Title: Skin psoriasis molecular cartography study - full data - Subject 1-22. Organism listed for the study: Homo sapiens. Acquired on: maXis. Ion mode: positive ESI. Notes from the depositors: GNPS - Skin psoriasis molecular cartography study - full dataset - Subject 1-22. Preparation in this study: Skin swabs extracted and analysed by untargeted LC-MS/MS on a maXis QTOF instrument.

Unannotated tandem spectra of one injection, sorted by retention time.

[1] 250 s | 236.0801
105.0316 (13)
117.0538 (12)
128.9563 (14)
145.0154 (12)
155.0723 (15)
177.0438 (14)
185.0087 (13)
185.0438 (9)
189.0923 (18)
196.1385 (9)
196.9774 (6)
199.1120 (12)
204.0825 (4)
205.0948 (10)
210.0525 (18)
214.0887 (20)
217.1121 (11)
218.1033 (16)
236.0824 (100)

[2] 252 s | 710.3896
92.0593 (1)
117.0689 (2)
120.0778 (1)
135.0774 (1)
160.0591 (1)
161.0995 (2)
173.7844 (1)
178.0787 (1)
191.0878 (2)
192.0949 (2)
198.1958 (1)
203.0813 (2)
203.2230 (1)
205.1042 (1)
206.1021 (2)
212.9523 (1)
231.1218 (2)
233.1320 (14)
234.1356 (4)
247.1045 (1)
251.1238 (1)
268.7134 (1)
277.1471 (1)
278.1910 (100)
278.2350 (1)
279.1942 (26)
280.1938 (2)
341.2213 (1)
492.2215 (1)
544.2486 (1)
556.1859 (1)
631.7028 (1)
662.2213 (1)
676.7624 (1)
695.2654 (1)
701.9137 (1)

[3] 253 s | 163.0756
84.9611 (26)
105.0356 (66)
108.0521 (18)
139.9824 (20)
148.0838 (19)
161.0995 (21)
163.0726 (100)

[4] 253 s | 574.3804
97.0638 (18)
101.1164 (24)
103.0751 (22)
141.0900 (21)
147.1009 (20)
155.1453 (24)
169.0811 (21)
179.0679 (22)
219.0615 (22)
234.0840 (26)
235.0705 (19)
235.1009 (22)
239.0802 (21)
255.1788 (19)
266.0901 (18)
275.0990 (22)
278.1859 (28)
282.1936 (18)
283.1729 (22)
297.1129 (20)
329.2143 (20)
336.6538 (25)
337.1927 (19)
339.2229 (23)
349.2550 (28)
383.8577 (26)
401.7280 (30)
403.1438 (19)
411.1622 (25)
473.1969 (20)
521.3727 (21)
539.2698 (19)
553.3765 (20)
559.4020 (19)
571.8790 (19)
574.3820 (100)

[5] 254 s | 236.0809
100.9924 (6)
101.0564 (4)
111.0147 (5)
111.0399 (5)
118.9997 (6)
137.0205 (4)
141.0168 (5)
145.0131 (6)
155.0689 (31)
156.0727 (5)
157.0503 (5)
159.0371 (5)
159.0676 (8)
162.1585 (4)
163.0267 (11)
163.0762 (5)
164.0270 (7)
173.0696 (5)
181.0367 (5)
181.0657 (6)
182.0570 (6)
185.0222 (7)
189.0322 (3)
199.0475 (5)
203.0246 (5)
211.0610 (4)
214.0868 (11)
217.1063 (8)
218.1122 (10)
219.0939 (5)
229.0721 (6)
232.0808 (9)
236.0815 (100)

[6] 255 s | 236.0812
94.0054 (28)
111.0420 (34)
125.0937 (26)
155.0700 (63)
156.0727 (19)
158.0984 (23)
163.0279 (31)
167.0733 (17)
168.0512 (18)
173.1167 (23)
179.0625 (25)
191.0685 (19)
203.0529 (52)
214.0872 (26)
215.8195 (15)
215.8515 (17)
215.8953 (16)
215.9187 (26)
216.0911 (11)
218.1122 (21)
219.1145 (26)
219.1586 (30)
220.1338 (24)
236.0803 (100)

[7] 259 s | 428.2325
99.0437 (11)
114.0982 (11)
121.0645 (11)
123.0477 (13)
133.1023 (12)
149.0676 (13)
159.1073 (12)
163.1117 (11)
165.1262 (11)
169.0888 (11)
171.1320 (11)
177.1259 (15)
197.1226 (13)
207.1384 (12)
209.1489 (11)
218.9615 (10)
223.1331 (20)
227.1198 (11)
229.0863 (11)
232.2868 (11)
239.1239 (13)
275.7126 (11)
290.1806 (10)
320.0345 (13)
320.2337 (12)
348.2972 (10)
349.2068 (13)
369.1909 (12)
377.2380 (20)
377.2787 (26)
378.2348 (11)
393.2741 (11)
395.2658 (11)
408.0924 (13)
409.1814 (14)
428.2325 (100)

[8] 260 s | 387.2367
121.0994 (47)
123.0807 (50)
135.1189 (53)
137.0973 (49)
141.0947 (54)
151.0791 (50)
151.1109 (64)
153.0550 (42)
159.0973 (41)
169.0888 (58)
177.0597 (66)
181.0498 (43)
189.1117 (44)
194.1280 (41)
201.1368 (66)
235.1039 (44)
236.0925 (62)
238.0546 (51)
245.1459 (44)
249.1901 (47)
269.0785 (44)
277.2188 (43)
293.2159 (51)
295.1867 (41)
299.1070 (51)
306.2175 (45)
309.1746 (47)
334.2288 (46)
342.2502 (53)
351.1708 (42)
351.2147 (43)
353.2617 (49)
368.2455 (49)
369.2380 (42)
385.2193 (100)
385.2563 (74)

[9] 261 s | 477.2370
95.0879 (34)
102.0099 (49)
113.0579 (37)
125.0581 (39)
143.1103 (40)
151.0694 (31)
151.1109 (58)
156.0777 (34)
159.1223 (37)
167.0425 (31)
171.1144 (35)
179.0625 (34)
179.1051 (55)
181.1258 (34)
184.1204 (38)
187.1075 (36)
197.0807 (31)
213.1264 (41)
227.1017 (35)
231.1183 (58)
231.1822 (36)
233.9136 (34)
271.1470 (31)
277.1238 (40)
295.1458 (31)
296.1336 (38)
369.0929 (35)
395.2713 (34)
437.2820 (36)
439.2838 (36)
441.2419 (43)
443.2603 (100)
457.2442 (58)
460.2553 (45)
463.2515 (37)
475.2597 (54)

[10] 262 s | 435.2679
91.0606 (22)
107.0511 (30)
123.0807 (24)
137.0600 (15)
141.0947 (15)
191.1179 (23)
215.0636 (27)
218.1473 (16)
225.1198 (18)
227.1197 (21)
228.1304 (16)
229.1404 (17)
235.0917 (15)
252.1739 (22)
262.1678 (25)
269.1567 (19)
275.0824 (25)
289.1756 (17)
293.1750 (20)
299.1964 (23)
309.1564 (18)
309.2095 (25)
319.1850 (21)
325.0613 (16)
335.1235 (16)
347.2331 (16)
359.1920 (32)
361.3012 (17)
363.2290 (21)
375.1635 (15)
387.0619 (23)
399.2852 (18)
417.2656 (29)
418.2141 (19)
433.2566 (46)
435.2679 (100)

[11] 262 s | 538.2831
112.0519 (43)
155.0694 (51)
157.0876 (39)
170.1244 (42)
175.0840 (45)
181.1354 (57)
212.0742 (45)
215.0986 (38)
215.1394 (45)
217.1078 (44)
241.1502 (48)
257.0334 (39)
265.0857 (40)
272.0902 (49)
299.2858 (39)
303.1431 (55)
309.1606 (37)
339.1056 (47)
349.0432 (38)
361.6981 (40)
387.1453 (50)
388.2009 (45)
389.1689 (39)
474.2481 (39)
503.3048 (42)
503.9918 (47)
507.4789 (46)
518.9991 (44)
519.2255 (47)
519.3386 (40)
521.2557 (85)
535.2401 (67)
535.2790 (66)
535.2898 (41)
535.3125 (62)
538.2885 (100)

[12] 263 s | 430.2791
99.0391 (54)
119.0864 (32)
123.0815 (43)
125.0947 (33)
133.1022 (36)
145.0968 (34)
149.0578 (36)
167.1060 (37)
177.0491 (37)
179.1476 (37)
187.1074 (41)
189.0868 (40)
191.1006 (36)
206.1266 (36)
209.1171 (32)
211.1661 (34)
212.1610 (40)
213.1568 (33)
225.1228 (35)
227.1244 (37)
235.1301 (31)
241.1286 (31)
245.1382 (36)
245.1645 (45)
247.1201 (35)
250.1512 (34)
278.1838 (35)
279.1528 (33)
307.1435 (33)
311.0615 (34)
338.2276 (36)
355.1158 (33)
378.2346 (33)
395.2294 (35)
428.2628 (55)
430.2817 (100)
